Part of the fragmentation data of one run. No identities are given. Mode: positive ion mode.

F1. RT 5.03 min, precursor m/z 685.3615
89.0612 | 9
103.0757 | 25
111.0457 | 15
114.0926 | 8
133.0872 | 4
149.0730 | 9
155.0702 | 42
173.0834 | 20
193.0996 | 7
217.1105 | 19
219.0787 | 4
259.1104 | 4
261.1377 | 8
685.3622 | 100

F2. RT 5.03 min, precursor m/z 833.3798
83.0497 | 14
101.0613 | 8
111.0443 | 56
112.0476 | 4
127.0769 | 6
129.0547 | 13
155.0702 | 100
156.0734 | 8
173.0807 | 41
175.0750 | 6
217.1069 | 26
229.1067 | 8
433.2064 | 4
833.3766 | 12

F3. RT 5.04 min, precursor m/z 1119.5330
83.0497 | 9
111.0443 | 26
127.0755 | 6
149.0729 | 16
155.0702 | 100
156.0735 | 10
173.0808 | 27
175.0503 | 8
193.0971 | 26
213.1021 | 10
217.1068 | 22
231.1126 | 9
259.1075 | 28
365.1702 | 6

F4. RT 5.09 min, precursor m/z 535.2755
85.0663 | 7
89.0602 | 7
103.0757 | 15
111.0443 | 21
114.0917 | 8
123.0806 | 9
129.0911 | 100
133.1013 | 7
155.0703 | 64
158.1175 | 11
173.0808 | 47
217.1069 | 48
345.1898 | 7
433.2066 | 7

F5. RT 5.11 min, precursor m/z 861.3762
83.0497 | 8
111.0443 | 27
149.0709 | 39
155.0702 | 100
156.0734 | 9
173.0808 | 24
175.0866 | 9
193.0971 | 30
217.1069 | 23
219.0762 | 43
231.1125 | 9
241.0968 | 10
259.1075 | 21
365.1703 | 13

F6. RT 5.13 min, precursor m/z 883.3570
83.0504 | 8
111.0444 | 23
129.0554 | 4
155.0702 | 100
156.0752 | 4
173.0810 | 41
174.0858 | 2
217.1071 | 42
218.1134 | 3
261.1367 | 4
389.1876 | 8
433.2059 | 15
649.3073 | 3
883.3587 | 63

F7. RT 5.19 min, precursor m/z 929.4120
83.0497 | 8
107.0705 | 5
111.0443 | 23
127.0754 | 5
155.0701 | 100
156.0735 | 8
173.0808 | 27
217.1069 | 37
219.0762 | 52
220.0793 | 6
261.1329 | 9
281.1126 | 5
389.1802 | 5
433.2065 | 14

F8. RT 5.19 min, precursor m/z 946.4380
83.0497 | 8
107.0706 | 5
111.0443 | 23
127.0754 | 5
155.0701 | 100
156.0734 | 9
173.0808 | 28
199.0964 | 4
217.1068 | 35
219.0762 | 52
220.0794 | 6
261.1329 | 8
281.1127 | 4
433.2062 | 11

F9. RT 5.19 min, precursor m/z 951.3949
101.0604 | 3
111.0453 | 6
150.9520 | 3
155.0703 | 22
158.1190 | 3
173.0833 | 4
185.9927 | 3
193.0996 | 3
217.1104 | 4
219.0784 | 5
364.1805 | 3
377.4118 | 3
481.8484 | 4
951.3925 | 100

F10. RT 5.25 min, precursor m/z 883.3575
89.0606 | 4
111.0457 | 21
113.0609 | 7
149.0723 | 9
155.0702 | 100
173.0808 | 38
217.1075 | 35
219.0798 | 20
389.1839 | 5
433.2125 | 17
758.5927 | 4
775.4407 | 5
883.3540 | 98

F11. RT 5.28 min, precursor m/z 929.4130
83.0496 | 9
101.0611 | 5
111.0443 | 27
127.0755 | 7
155.0701 | 100
156.0737 | 9
173.0809 | 24
217.1069 | 33
219.0762 | 42
220.0829 | 5
261.1378 | 5
263.1059 | 4
281.1178 | 5
433.2077 | 12

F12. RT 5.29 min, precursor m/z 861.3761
83.0496 | 9
111.0456 | 30
149.0708 | 46
155.0702 | 100
173.0809 | 32
175.0503 | 10
175.0891 | 11
193.1001 | 28
213.1025 | 12
217.1067 | 33
219.0763 | 48
259.1076 | 30
365.1712 | 11
433.2058 | 8

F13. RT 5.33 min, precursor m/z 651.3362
83.0497 | 12
101.0601 | 6
111.0443 | 31
112.0476 | 5
127.0754 | 6
129.0547 | 8
155.0702 | 100
156.0735 | 25
173.0808 | 42
174.0842 | 9
217.1069 | 23
218.1104 | 7
633.3115 | 12
634.3151 | 9

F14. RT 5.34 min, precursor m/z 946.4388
83.0496 | 7
89.0601 | 5
107.0705 | 5
111.0443 | 23
127.0754 | 5
155.0701 | 100
156.0734 | 8
173.0808 | 28
217.1068 | 36
219.0762 | 56
220.0793 | 7
261.1329 | 8
281.1128 | 5
433.2064 | 11

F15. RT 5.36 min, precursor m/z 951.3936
111.0453 | 3
149.0726 | 4
155.0701 | 7
156.0752 | 1
173.0827 | 1
217.1095 | 1
219.0795 | 4
220.0820 | 1
486.1871 | 3
843.2407 | 1
860.0917 | 1
907.4149 | 1
908.4169 | 2
951.3931 | 100

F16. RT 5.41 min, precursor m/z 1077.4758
83.0497 | 8
111.0443 | 32
149.0709 | 35
155.0702 | 100
173.0808 | 25
175.0502 | 9
175.0867 | 8
193.0970 | 29
213.1019 | 13
217.1069 | 24
219.0762 | 37
231.1125 | 8
259.1075 | 24
365.1704 | 8

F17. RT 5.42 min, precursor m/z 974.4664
83.0497 | 8
89.0611 | 6
111.0443 | 23
127.0770 | 5
129.0560 | 3
151.0354 | 3
155.0702 | 100
156.0756 | 11
173.0808 | 27
217.1070 | 32
219.0762 | 49
220.0797 | 8
261.1370 | 10
433.2065 | 11

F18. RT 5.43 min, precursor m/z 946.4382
83.0497 | 6
89.0602 | 4
107.0706 | 5
111.0443 | 23
127.0755 | 4
155.0702 | 100
156.0734 | 9
173.0809 | 28
217.1069 | 37
219.0762 | 56
220.0797 | 6
261.1331 | 8
281.1127 | 6
433.2068 | 15

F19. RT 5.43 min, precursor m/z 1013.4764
83.0505 | 10
111.0443 | 28
149.0709 | 14
155.0701 | 100
173.0807 | 22
175.0501 | 11
193.0972 | 16
213.1056 | 11
217.1070 | 14
231.1126 | 22
241.0968 | 9
251.0801 | 10
259.1074 | 39
303.1336 | 10

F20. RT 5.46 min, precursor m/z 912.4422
83.0497 | 9
101.0600 | 2
111.0443 | 21
113.0599 | 3
127.0754 | 6
129.0547 | 3
155.0701 | 100
156.0735 | 10
173.0807 | 17
199.0962 | 2
217.1068 | 15
433.2061 | 2
865.4067 | 4
866.4085 | 3

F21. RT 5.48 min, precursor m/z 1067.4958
83.0497 | 12
101.0600 | 7
111.0443 | 41
129.0546 | 10
155.0702 | 100
156.0737 | 8
173.0808 | 40
185.0807 | 10
200.2371 | 36
201.2405 | 20
217.1069 | 27
261.1332 | 8
401.1803 | 29
433.2063 | 11

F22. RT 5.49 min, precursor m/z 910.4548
83.0497 | 10
101.0601 | 3
111.0443 | 20
113.0600 | 3
127.0754 | 6
129.0546 | 3
137.0597 | 3
155.0702 | 100
156.0735 | 11
173.0807 | 17
199.0962 | 2
217.1069 | 14
433.2060 | 2
865.4070 | 3

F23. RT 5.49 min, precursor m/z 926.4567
83.0497 | 10
101.0602 | 2
111.0443 | 20
113.0598 | 3
127.0754 | 6
129.0548 | 3
137.0597 | 3
155.0701 | 100
156.0734 | 9
173.0807 | 20
199.0964 | 2
217.1068 | 14
261.1331 | 2
433.2062 | 2

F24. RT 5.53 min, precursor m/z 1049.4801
83.0506 | 12
101.0613 | 7
111.0443 | 53
112.0488 | 4
113.0613 | 4
127.0756 | 6
129.0547 | 10
155.0702 | 100
156.0735 | 7
173.0834 | 34
174.0870 | 3
175.0778 | 4
217.1069 | 20
229.1068 | 7

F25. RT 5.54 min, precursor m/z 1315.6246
83.0497 | 10
111.0443 | 21
127.0755 | 5
129.0546 | 4
155.0702 | 100
156.0735 | 6
173.0808 | 31
217.1069 | 24
261.1329 | 5
389.1803 | 7
430.1666 | 4
433.2068 | 9
452.1799 | 69
452.6817 | 20

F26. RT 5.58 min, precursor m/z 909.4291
83.0497 | 9
111.0443 | 22
113.0599 | 3
127.0755 | 7
129.0546 | 3
137.0597 | 3
155.0702 | 100
156.0736 | 8
173.0807 | 20
199.0963 | 4
217.1068 | 15
261.1330 | 3
389.1797 | 3
433.2076 | 5

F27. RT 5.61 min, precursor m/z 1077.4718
83.0497 | 11
111.0443 | 30
149.0708 | 38
155.0701 | 100
173.0808 | 23
175.0502 | 8
175.0868 | 8
193.0970 | 26
213.1020 | 10
217.1068 | 21
219.0762 | 37
231.1125 | 11
241.0968 | 8
259.1074 | 20

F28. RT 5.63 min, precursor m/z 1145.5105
83.0497 | 9
111.0443 | 23
127.0755 | 6
129.0547 | 4
155.0702 | 100
156.0735 | 9
173.0809 | 22
175.0502 | 4
199.0959 | 3
217.1069 | 26
219.0762 | 39
220.0796 | 4
261.1331 | 6
433.2066 | 7

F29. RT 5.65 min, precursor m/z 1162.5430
83.0497 | 9
111.0443 | 25
127.0753 | 6
129.0547 | 4
155.0702 | 100
156.0736 | 9
173.0809 | 25
175.0501 | 4
199.0963 | 4
217.1069 | 27
219.0762 | 45
220.0794 | 5
261.1331 | 6
433.2059 | 7

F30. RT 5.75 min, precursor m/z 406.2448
83.0497 | 6
85.0653 | 5
111.0442 | 6
127.0755 | 5
129.0911 | 68
130.0942 | 5
155.0702 | 100
156.0736 | 11
173.0806 | 5
217.1069 | 13
301.1636 | 5
345.1904 | 52
346.1939 | 11
389.1801 | 5

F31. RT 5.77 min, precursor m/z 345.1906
83.0498 | 8
85.0654 | 4
111.0443 | 10
113.0599 | 4
127.0754 | 7
129.0911 | 42
130.0943 | 4
137.0614 | 3
155.0702 | 100
156.0734 | 10
173.0809 | 5
217.1101 | 2
251.0843 | 2
301.1673 | 2

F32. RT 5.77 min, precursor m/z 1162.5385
83.0497 | 9
111.0443 | 24
127.0754 | 5
129.0547 | 4
155.0702 | 100
156.0735 | 7
173.0809 | 24
175.0502 | 3
199.0963 | 4
217.1069 | 27
219.0762 | 47
220.0795 | 5
261.1330 | 6
433.2067 | 7

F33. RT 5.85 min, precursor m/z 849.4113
83.0497 | 12
101.0602 | 4
111.0444 | 29
127.0756 | 5
129.0547 | 8
155.0702 | 100
156.0734 | 8
173.0808 | 39
174.0842 | 4
217.1070 | 22
218.1141 | 3
227.1278 | 3
389.1791 | 4
433.2060 | 3

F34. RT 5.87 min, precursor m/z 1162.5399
83.0500 | 5
101.0607 | 3
111.0444 | 26
127.0767 | 4
129.0563 | 3
155.0702 | 100
156.0749 | 5
173.0833 | 27
217.1067 | 30
219.0762 | 44
220.0818 | 4
261.1373 | 7
433.2140 | 10
649.3162 | 3

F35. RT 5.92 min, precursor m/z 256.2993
144.1768 | 100
145.1802 | 12
186.2249 | 7

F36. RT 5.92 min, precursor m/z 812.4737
87.0454 | 3
103.0757 | 100
104.0802 | 4
111.0455 | 4
147.0490 | 4
147.1035 | 20
155.0701 | 15
173.0834 | 5
217.1099 | 5
225.0429 | 21
226.0466 | 5
227.0253 | 4
251.0628 | 4
265.0781 | 4

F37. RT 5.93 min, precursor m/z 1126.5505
83.0497 | 10
101.0601 | 2
111.0443 | 23
112.0479 | 2
113.0600 | 3
127.0755 | 7
129.0549 | 4
137.0600 | 2
155.0702 | 100
156.0735 | 9
173.0808 | 17
199.0962 | 2
217.1069 | 12
261.1337 | 2

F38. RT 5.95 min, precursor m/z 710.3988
89.0602 | 9
103.0757 | 100
104.0791 | 5
147.0471 | 8
147.1015 | 19
151.0242 | 5
155.0702 | 12
169.0346 | 13
183.0531 | 7
195.0503 | 39
196.0543 | 5
221.0659 | 8
225.0427 | 15
237.0791 | 7

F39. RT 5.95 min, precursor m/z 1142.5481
83.0505 | 10
101.0601 | 3
111.0443 | 22
113.0598 | 3
127.0770 | 5
129.0564 | 3
137.0598 | 3
155.0702 | 100
156.0736 | 6
173.0807 | 20
217.1069 | 21
261.1328 | 5
389.1812 | 3
433.2068 | 6

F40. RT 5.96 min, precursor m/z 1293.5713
83.0498 | 9
111.0443 | 33
149.0709 | 36
155.0702 | 100
156.0735 | 7
173.0834 | 27
175.0501 | 8
175.0867 | 8
193.0970 | 28
213.1025 | 11
217.1067 | 19
219.0762 | 33
231.1125 | 11
259.1075 | 26

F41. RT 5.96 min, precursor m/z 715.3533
83.0497 | 9
89.0601 | 11
101.0610 | 7
103.0757 | 34
111.0456 | 31
129.0562 | 6
147.1035 | 6
149.0709 | 11
155.0702 | 79
156.0762 | 8
173.0833 | 30
208.1050 | 6
217.1105 | 17
715.3539 | 100

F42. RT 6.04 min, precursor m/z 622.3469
89.0602 | 6
103.0757 | 100
104.0790 | 6
147.0471 | 10
147.1015 | 21
155.0702 | 13
169.0346 | 9
173.0808 | 5
183.0503 | 9
195.0502 | 30
217.1068 | 6
221.0659 | 6
225.0426 | 8
237.0790 | 13

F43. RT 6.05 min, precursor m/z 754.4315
83.0497 | 9
89.0602 | 33
103.0757 | 100
111.0443 | 23
133.0860 | 19
147.1014 | 25
149.0709 | 18
155.0702 | 84
173.0808 | 25
193.0971 | 8
217.1069 | 23
219.0762 | 21
397.2120 | 33
398.2157 | 9

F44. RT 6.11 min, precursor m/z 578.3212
89.0602 | 4
103.0757 | 100
104.0802 | 5
147.0472 | 8
147.1015 | 20
155.0702 | 4
191.0735 | 4
195.0502 | 7
225.0429 | 5
237.0791 | 25
238.0800 | 6
249.0790 | 5
255.0897 | 7
281.1053 | 5

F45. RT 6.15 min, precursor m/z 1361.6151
83.0496 | 10
101.0612 | 3
111.0443 | 24
127.0753 | 6
129.0547 | 4
155.0702 | 100
156.0757 | 7
173.0808 | 22
199.0995 | 3
217.1068 | 24
219.0762 | 44
220.0795 | 4
261.1331 | 5
433.2077 | 5

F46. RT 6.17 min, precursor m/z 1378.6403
83.0497 | 10
111.0443 | 25
127.0757 | 6
129.0564 | 4
155.0702 | 100
156.0759 | 8
173.0810 | 27
175.0527 | 3
199.0994 | 4
217.1071 | 21
219.0764 | 43
220.0829 | 4
261.1329 | 4
433.2071 | 5

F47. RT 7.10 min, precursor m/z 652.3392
87.0454 | 4
89.0602 | 10
95.0163 | 6
103.0757 | 100
104.0802 | 6
133.0859 | 5
147.0491 | 7
147.1015 | 17
155.0701 | 6
169.0349 | 5
183.0504 | 7
195.0503 | 13
225.0427 | 7
311.0977 | 7

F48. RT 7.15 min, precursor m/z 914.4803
89.0600 | 8
103.0757 | 96
133.0861 | 5
147.0470 | 8
147.1015 | 15
155.0702 | 6
268.9780 | 8
283.0300 | 21
284.0298 | 5
285.0093 | 24
286.0096 | 6
297.0456 | 100
298.0463 | 31
299.0430 | 9

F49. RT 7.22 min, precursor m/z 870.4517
89.0611 | 9
103.0757 | 88
104.0792 | 5
147.0471 | 6
147.1014 | 12
268.9782 | 7
283.0299 | 19
284.0304 | 5
285.0089 | 23
286.0095 | 6
297.0457 | 100
298.0462 | 27
299.0491 | 11
309.0464 | 5

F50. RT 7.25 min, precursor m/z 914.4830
89.0602 | 13
103.0757 | 96
104.0803 | 6
107.0539 | 6
147.1034 | 13
155.0703 | 7
268.9780 | 12
283.0301 | 22
284.0304 | 6
285.0143 | 26
286.0149 | 8
297.0456 | 100
298.0465 | 28
299.0498 | 7

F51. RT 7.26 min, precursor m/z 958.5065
89.0602 | 8
95.0163 | 5
103.0757 | 100
147.0471 | 9
147.1015 | 13
155.0698 | 7
268.9779 | 9
283.0299 | 18
284.0303 | 5
285.0094 | 30
286.0096 | 9
297.0456 | 97
298.0463 | 26
299.0435 | 8

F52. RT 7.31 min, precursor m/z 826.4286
89.0602 | 12
95.0173 | 5
103.0757 | 100
104.0792 | 5
147.0491 | 7
147.1035 | 13
155.0704 | 5
268.9824 | 6
283.0301 | 15
285.0087 | 18
297.0456 | 93
298.0461 | 26
299.0490 | 7
309.0454 | 5

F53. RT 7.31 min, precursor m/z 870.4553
89.0602 | 16
103.0757 | 100
111.0455 | 14
147.1035 | 14
155.0701 | 46
173.0809 | 10
208.1015 | 10
217.1102 | 9
268.9825 | 10
283.0301 | 25
285.0142 | 28
297.0456 | 100
298.0462 | 25
299.0484 | 8

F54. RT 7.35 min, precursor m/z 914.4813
89.0601 | 13
95.0164 | 7
103.0757 | 97
133.0877 | 5
147.0472 | 9
147.1015 | 13
268.9827 | 8
283.0302 | 19
284.0314 | 6
285.0094 | 26
286.0145 | 8
297.0457 | 100
298.0462 | 25
299.0430 | 8

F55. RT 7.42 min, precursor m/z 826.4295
87.0455 | 5
89.0602 | 10
95.0173 | 6
103.0757 | 100
104.0791 | 5
133.0860 | 6
147.0473 | 8
147.1016 | 14
268.9787 | 5
283.0297 | 17
285.0141 | 17
297.0457 | 90
298.0466 | 28
299.0493 | 8

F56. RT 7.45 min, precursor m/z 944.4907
87.0446 | 3
89.0602 | 13
103.0757 | 38
111.0445 | 4
117.0912 | 3
133.0859 | 5
147.1035 | 6
155.0701 | 16
173.0808 | 3
281.0506 | 10
283.0353 | 5
299.0613 | 100
300.0620 | 25
301.0591 | 7

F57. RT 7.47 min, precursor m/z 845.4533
77.0066 | 3
87.0453 | 2
89.0603 | 12
95.0173 | 7
103.0757 | 100
104.0799 | 4
117.0922 | 3
133.0874 | 8
147.0491 | 9
147.1035 | 19
155.0721 | 7
281.2517 | 10
285.0151 | 3
845.4500 | 53

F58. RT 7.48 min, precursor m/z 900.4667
87.0446 | 3
89.0602 | 12
103.0757 | 38
104.0790 | 2
117.0912 | 2
133.0860 | 5
147.1014 | 7
281.0506 | 10
282.0512 | 3
283.0282 | 6
284.0295 | 2
299.0613 | 100
300.0619 | 28
301.0588 | 9

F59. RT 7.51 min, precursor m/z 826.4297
89.0602 | 13
95.0165 | 6
103.0757 | 100
104.0791 | 7
133.0878 | 8
147.0491 | 5
147.1015 | 17
155.0723 | 6
193.0996 | 4
283.0302 | 13
285.0138 | 13
297.0457 | 69
298.0457 | 20
299.0495 | 5

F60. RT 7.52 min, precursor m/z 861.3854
89.0612 | 17
95.0174 | 8
103.0757 | 100
104.0799 | 5
133.0876 | 7
147.0492 | 9
147.1016 | 15
193.1001 | 5
225.0462 | 6
255.2314 | 16
301.0657 | 6
302.0661 | 6
303.0628 | 7
861.3953 | 38

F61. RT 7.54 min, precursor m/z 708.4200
87.0445 | 4
89.0602 | 11
95.0163 | 4
103.0757 | 100
104.0790 | 6
115.0755 | 4
133.0860 | 4
147.0471 | 13
147.1015 | 16
181.0709 | 5
207.0866 | 5
221.0841 | 9
239.0947 | 26
240.0954 | 6

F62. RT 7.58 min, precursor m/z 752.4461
87.0445 | 5
89.0602 | 14
95.0163 | 4
103.0757 | 100
104.0802 | 5
115.0756 | 4
133.0859 | 6
147.0471 | 12
147.1015 | 17
221.0842 | 9
239.0947 | 28
240.0996 | 6
299.0612 | 7
300.0626 | 5

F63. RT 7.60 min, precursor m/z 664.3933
89.0602 | 9
103.0757 | 100
104.0789 | 5
115.0756 | 4
133.0860 | 4
147.0471 | 15
147.1014 | 17
181.0709 | 5
191.0732 | 5
207.0866 | 6
221.0842 | 7
239.0947 | 22
240.0955 | 5
251.1126 | 4

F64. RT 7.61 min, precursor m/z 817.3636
87.0455 | 5
89.0602 | 15
95.0175 | 7
103.0757 | 100
133.0877 | 6
147.0473 | 12
147.1015 | 17
155.0720 | 4
225.0459 | 4
301.0602 | 8
302.0587 | 8
303.0568 | 8
344.9817 | 5
817.3661 | 43

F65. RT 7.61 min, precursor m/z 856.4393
87.0455 | 4
89.0611 | 15
95.0163 | 5
103.0757 | 76
104.0801 | 3
117.0912 | 5
133.0860 | 7
147.0490 | 5
147.1014 | 12
281.0508 | 10
283.0349 | 6
299.0613 | 100
300.0621 | 25
301.0651 | 7

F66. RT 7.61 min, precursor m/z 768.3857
87.0445 | 1
89.0602 | 10
103.0757 | 29
104.0790 | 2
117.0911 | 2
133.0859 | 4
147.1014 | 6
281.0505 | 11
282.0513 | 3
283.0277 | 4
284.0303 | 1
299.0613 | 100
300.0618 | 28
301.0591 | 10

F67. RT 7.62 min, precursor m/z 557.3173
77.0060 | 4
87.0455 | 3
89.0602 | 7
95.0163 | 10
103.0757 | 100
104.0802 | 6
115.0756 | 4
147.0471 | 21
147.1015 | 11
163.0605 | 4
167.0553 | 5
181.0708 | 8
191.0733 | 6
207.0865 | 5

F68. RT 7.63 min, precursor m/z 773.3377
89.0602 | 17
95.0174 | 6
103.0757 | 83
104.0803 | 5
133.0859 | 9
147.0492 | 7
147.1014 | 15
155.0706 | 7
255.2355 | 5
301.0599 | 13
302.0603 | 11
303.0573 | 16
304.0634 | 5
773.3416 | 100

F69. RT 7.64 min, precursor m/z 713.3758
77.0068 | 3
87.0455 | 4
89.0612 | 16
91.0587 | 4
95.0174 | 9
103.0757 | 100
104.0791 | 7
117.0926 | 3
133.0863 | 8
147.0491 | 10
147.1016 | 16
225.0467 | 5
285.0149 | 4
713.3746 | 77

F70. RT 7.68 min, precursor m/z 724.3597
87.0445 | 1
89.0602 | 8
103.0757 | 26
104.0789 | 1
133.0859 | 4
147.1014 | 5
281.0506 | 12
282.0509 | 3
283.0284 | 6
284.0308 | 1
299.0613 | 100
300.0618 | 29
301.0590 | 10
447.3465 | 1

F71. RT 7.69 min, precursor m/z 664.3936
89.0602 | 9
95.0163 | 4
103.0757 | 100
104.0790 | 5
133.0860 | 4
147.0471 | 15
147.1015 | 16
181.0710 | 5
191.0732 | 4
207.0866 | 6
221.0840 | 8
239.0947 | 21
240.0953 | 5
251.1125 | 4

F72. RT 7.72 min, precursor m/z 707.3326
87.0446 | 3
89.0602 | 14
103.0757 | 57
104.0790 | 3
133.0860 | 9
147.0471 | 4
147.1015 | 13
221.0838 | 4
239.0947 | 12
281.0508 | 10
283.0284 | 5
299.0614 | 100
300.0620 | 27
301.0592 | 9

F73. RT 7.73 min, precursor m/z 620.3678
89.0602 | 6
103.0757 | 100
104.0790 | 5
115.0755 | 4
147.0471 | 14
147.1015 | 21
163.0604 | 5
181.0708 | 6
191.0732 | 5
207.0866 | 10
221.0841 | 7
239.0946 | 21
240.0996 | 5
251.1126 | 7

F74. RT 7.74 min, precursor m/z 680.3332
89.0602 | 8
103.0757 | 29
104.0789 | 2
133.0859 | 5
147.0471 | 1
147.1014 | 7
281.0506 | 11
282.0511 | 3
283.0276 | 4
284.0308 | 1
299.0613 | 100
300.0619 | 31
301.0591 | 11
680.3348 | 1

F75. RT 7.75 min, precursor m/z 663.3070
89.0602 | 13
95.0164 | 3
103.0757 | 58
133.0859 | 7
147.0471 | 5
147.1014 | 12
221.0843 | 5
239.0947 | 15
281.0508 | 10
282.0514 | 3
283.0281 | 5
299.0614 | 100
300.0619 | 31
301.0592 | 12

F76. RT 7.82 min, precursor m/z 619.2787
89.0602 | 12
91.0579 | 3
95.0163 | 4
103.0757 | 55
133.0859 | 6
147.0472 | 6
147.1015 | 10
221.0840 | 6
239.0947 | 17
281.0507 | 11
283.0279 | 7
299.0615 | 100
300.0619 | 30
301.0592 | 11

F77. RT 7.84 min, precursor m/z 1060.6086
87.0447 | 4
89.0612 | 5
95.0174 | 4
103.0758 | 100
104.0803 | 4
147.0492 | 7
147.1016 | 14
163.0626 | 5
167.0577 | 4
169.0371 | 3
181.0712 | 11
207.0900 | 6
225.0427 | 12
227.0258 | 4

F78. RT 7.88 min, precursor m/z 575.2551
89.0602 | 11
103.0757 | 52
133.0859 | 5
147.0471 | 5
147.1015 | 9
207.0866 | 4
221.0843 | 6
239.0947 | 16
281.0506 | 11
283.0288 | 9
299.0614 | 100
300.0620 | 32
301.0592 | 12
309.2786 | 5

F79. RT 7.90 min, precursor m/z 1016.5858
87.0446 | 4
89.0602 | 4
95.0163 | 4
103.0757 | 100
104.0803 | 4
147.0491 | 7
147.1014 | 15
163.0627 | 5
167.0576 | 4
181.0708 | 10
207.0901 | 7
225.0427 | 10
227.0217 | 4
251.1131 | 3

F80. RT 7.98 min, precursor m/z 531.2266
89.0602 | 12
103.0757 | 45
133.0859 | 6
147.0472 | 5
147.1015 | 8
207.0867 | 4
221.0838 | 5
239.0948 | 14
281.0508 | 11
283.0292 | 9
299.0615 | 100
300.0620 | 32
301.0593 | 11
309.2787 | 11

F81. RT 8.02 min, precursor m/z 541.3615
89.0603 | 6
91.0583 | 1
95.0174 | 2
103.0757 | 23
104.0801 | 2
129.0530 | 1
133.0879 | 2
147.0489 | 2
147.1018 | 3
155.0724 | 2
193.0992 | 1
225.0446 | 1
283.2682 | 3
541.3609 | 100

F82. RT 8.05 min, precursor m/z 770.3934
87.0455 | 4
89.0602 | 20
95.0173 | 5
103.0757 | 100
104.0790 | 5
133.0859 | 11
147.0470 | 10
147.1015 | 22
195.0534 | 4
225.0435 | 4
299.0614 | 7
341.2229 | 4
457.3423 | 13
458.3464 | 4

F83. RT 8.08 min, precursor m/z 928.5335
87.0456 | 3
89.0602 | 6
91.0590 | 3
95.0165 | 4
103.0757 | 100
104.0803 | 5
147.0471 | 6
147.1016 | 15
163.0625 | 3
181.0710 | 5
207.0901 | 4
225.0429 | 11
227.0217 | 4
311.1038 | 4

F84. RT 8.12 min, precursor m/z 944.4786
89.0614 | 13
91.0590 | 7
103.0771 | 100
104.0805 | 5
107.0542 | 8
147.0495 | 6
147.1037 | 14
200.2408 | 8
270.3154 | 22
271.3242 | 7
285.0096 | 7
359.0291 | 7
371.0645 | 30
372.0665 | 8

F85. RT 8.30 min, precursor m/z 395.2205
103.0757 | 40
116.9724 | 27
116.9846 | 25
158.9952 | 37
170.9975 | 27
173.0107 | 54
174.9925 | 78
177.0056 | 38
189.0056 | 79
313.1676 | 29
331.1779 | 100
332.1809 | 26
333.1728 | 35
349.1881 | 65

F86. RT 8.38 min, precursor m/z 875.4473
77.0066 | 4
87.0456 | 4
89.0602 | 11
95.0164 | 8
103.0757 | 100
104.0791 | 6
117.0927 | 3
133.0862 | 5
147.0471 | 10
147.1016 | 16
200.2404 | 5
225.0460 | 6
447.3554 | 3
875.4453 | 34

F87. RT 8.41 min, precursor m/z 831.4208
87.0444 | 4
89.0602 | 9
91.0579 | 2
95.0163 | 6
103.0757 | 100
104.0792 | 5
117.0914 | 3
133.0862 | 4
147.0469 | 8
147.1014 | 15
225.0428 | 4
299.0615 | 2
447.3481 | 2
831.4194 | 48

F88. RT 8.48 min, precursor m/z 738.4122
87.0446 | 4
89.0602 | 9
91.0579 | 4
95.0164 | 5
103.0757 | 100
104.0790 | 5
147.0471 | 14
147.1015 | 14
191.0733 | 4
225.0428 | 27
226.0432 | 5
227.0216 | 7
237.0791 | 11
249.0795 | 4

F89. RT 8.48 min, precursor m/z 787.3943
77.0065 | 2
87.0454 | 3
89.0603 | 10
95.0174 | 4
103.0757 | 83
104.0803 | 5
117.0922 | 3
133.0877 | 5
145.0689 | 2
147.0471 | 7
147.1017 | 13
225.0461 | 4
309.2832 | 1
787.3936 | 100

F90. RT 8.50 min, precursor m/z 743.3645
87.0446 | 3
89.0602 | 10
95.0165 | 3
103.0757 | 71
104.0802 | 5
117.0925 | 3
133.0859 | 4
147.0472 | 8
147.1016 | 13
225.0465 | 3
227.0443 | 2
270.3199 | 2
309.2835 | 2
743.3672 | 100

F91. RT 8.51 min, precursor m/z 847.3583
87.0455 | 4
89.0602 | 13
91.0588 | 6
95.0164 | 9
103.0758 | 100
104.0803 | 5
133.0877 | 5
147.0473 | 9
147.1017 | 14
225.0450 | 3
287.0117 | 4
358.0711 | 3
359.0725 | 4
847.3583 | 21

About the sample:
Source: Homo sapiens
MS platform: Q Exactive
Study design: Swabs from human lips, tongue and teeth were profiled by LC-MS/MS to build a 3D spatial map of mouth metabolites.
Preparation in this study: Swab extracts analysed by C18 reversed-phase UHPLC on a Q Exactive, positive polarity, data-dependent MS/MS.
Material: mouth swab
Method: C18 RP-UHPLC, Q Exactive, positive mode
Title: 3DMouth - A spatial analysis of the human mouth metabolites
